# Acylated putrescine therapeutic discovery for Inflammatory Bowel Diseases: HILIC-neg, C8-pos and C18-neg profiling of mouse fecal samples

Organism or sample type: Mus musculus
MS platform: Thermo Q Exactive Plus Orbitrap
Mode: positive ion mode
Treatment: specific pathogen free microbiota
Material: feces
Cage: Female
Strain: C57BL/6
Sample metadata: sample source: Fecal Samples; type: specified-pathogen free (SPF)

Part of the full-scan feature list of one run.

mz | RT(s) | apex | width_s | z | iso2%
839.626 | 424 | 1.5e6 | 10 | 2 | -
658.820 | 424 | 1.2e6 | 9 | 3 | -
939.596 | 425 | 4.6e5 | 3 | 1 | 27
935.644 | 425 | 4.6e5 | 3 | 1 | -
780.561 | 425 | 4.1e5 | 7 | - | -
766.555 | 425 | 4.2e5 | 7 | - | -
568.167 | 426 | 4.7e5 | 9 | - | -
590.431 | 426 | 4.3e5 | 6 | - | -
781.230 | 426 | 3.7e5 | 6 | - | -
658.486 | 426 | 1.2e6 | 7 | - | -
589.929 | 426 | 3.6e5 | 7 | - | -
579.174 | 426 | 4.5e5 | 8 | 2 | -
643.810 | 427 | 1.3e6 | 8 | 3 | -
751.210 | 427 | 6.3e5 | 7 | 3 | -
667.817 | 427 | 4.0e5 | 9 | - | -
409.347 | 427 | 6.8e5 | 5 | 1 | -
765.886 | 427 | 4.8e5 | 8 | 3 | -
682.827 | 427 | 4.2e5 | 8 | - | -
957.201 | 427 | 3.2e5 | 9 | - | -
498.346 | 427 | 3.2e5 | 10 | - | -
629.135 | 428 | 1.3e6 | 8 | 3 | -
567.916 | 428 | 5.3e5 | 7 | - | -
934.686 | 428 | 4.8e5 | 8 | 1 | -
668.151 | 428 | 4.6e5 | 10 | - | -
653.142 | 428 | 4.1e5 | 9 | 3 | -
578.923 | 428 | 3.9e5 | 8 | 2 | -
644.814 | 428 | 3.8e5 | 8 | - | -
682.492 | 428 | 3.6e5 | 9 | - | -
467.386 | 428 | 7.8e5 | 4 | 1 | -
557.161 | 428 | 5.0e5 | 7 | 2 | -
556.910 | 428 | 4.5e5 | 5 | 2 | -
956.699 | 428 | 3.5e5 | 9 | - | -
736.534 | 429 | 7.4e5 | 7 | 3 | -
462.431 | 429 | 3.3e5 | 4 | 1 | -
388.355 | 429 | 1.3e6 | 4 | 1 | 6
935.188 | 429 | 5.4e5 | 8 | 2 | -
416.410 | 429 | 9.9e5 | 5 | 1 | -
399.383 | 429 | 7.7e5 | 4 | 1 | -
397.415 | 429 | 4.4e5 | 4 | 1 | -
737.203 | 430 | 6.3e5 | 7 | - | -
912.673 | 430 | 5.3e5 | 9 | 2 | -
546.154 | 430 | 5.1e5 | 7 | - | -
600.787 | 430 | 3.5e5 | 7 | - | -
637.710 | 430 | 3.3e5 | 6 | 2 | -
614.460 | 430 | 1.4e6 | 9 | 3 | -
722.194 | 430 | 1.1e6 | 7 | 3 | -
545.903 | 430 | 5.5e5 | 7 | 2 | -
638.801 | 431 | 4.4e5 | 8 | - | -
626.453 | 431 | 3.6e5 | 4 | 2 | -
708.187 | 431 | 3.3e5 | 8 | - | -
615.128 | 431 | 7.9e5 | 9 | - | -
721.859 | 431 | 8.3e5 | 8 | - | -
416.388 | 431 | 4.3e5 | 4 | - | -
707.853 | 431 | 8.3e5 | 7 | - | -
599.784 | 432 | 1.1e6 | 10 | - | -
453.370 | 432 | 7.4e5 | 9 | - | -
638.466 | 432 | 4.7e5 | 8 | - | -
535.147 | 432 | 4.6e5 | 7 | - | -
626.704 | 432 | 4.4e5 | 7 | 2 | -
535.398 | 432 | 4.4e5 | 4 | - | -
506.399 | 432 | 3.9e5 | 4 | 1 | -
453.334 | 432 | 3.6e5 | 5 | 1 | -
620.411 | 432 | 3.4e5 | 5 | 1 | -
615.697 | 432 | 5.1e5 | 7 | - | -
523.890 | 432 | 3.7e5 | 7 | - | -
615.443 | 432 | 3.6e5 | 6 | - | -
600.119 | 432 | 1.1e6 | 10 | 3 | -
707.184 | 432 | 1.1e6 | 8 | 3 | -
415.378 | 433 | 1.8e6 | 3 | - | -
692.508 | 433 | 1.2e6 | 8 | - | -
890.659 | 433 | 6.6e5 | 9 | 2 | -
397.368 | 433 | 4.6e5 | 3 | - | -
534.897 | 433 | 4.3e5 | 7 | - | -
512.883 | 433 | 3.2e5 | 6 | - | -
693.177 | 433 | 9.1e5 | 7 | - | -
891.662 | 433 | 3.8e5 | 9 | - | -
615.948 | 433 | 3.5e5 | 7 | - | -
604.691 | 433 | 7.0e5 | 6 | - | -
693.511 | 433 | 4.4e5 | 8 | - | -
624.125 | 433 | 3.5e5 | 6 | - | -
868.647 | 434 | 1.6e6 | 8 | 2 | -
585.778 | 434 | 1.1e6 | 10 | - | -
561.415 | 434 | 4.7e5 | 4 | 1 | -
524.141 | 434 | 4.3e5 | 8 | - | -
397.383 | 434 | 4.1e5 | 5 | 1 | -
799.908 | 434 | 3.9e5 | 5 | 3 | -
716.516 | 434 | 3.7e5 | 6 | - | -
678.167 | 434 | 1.5e6 | 8 | - | -
586.112 | 434 | 4.8e5 | 9 | - | -
604.941 | 434 | 4.2e5 | 7 | - | -
564.462 | 434 | 3.4e5 | 4 | 1 | -
569.417 | 434 | 5.9e5 | 3 | 1 | -
800.577 | 435 | 3.6e5 | 8 | - | -
593.935 | 435 | 4.4e5 | 6 | - | -
513.134 | 435 | 3.8e5 | 6 | - | -
1007.732 | 435 | 3.2e5 | 7 | 2 | -
692.843 | 435 | 1.3e6 | 9 | - | -
678.502 | 435 | 1.0e6 | 7 | - | -
593.684 | 435 | 6.3e5 | 7 | - | -
677.833 | 435 | 1.3e6 | 9 | - | -
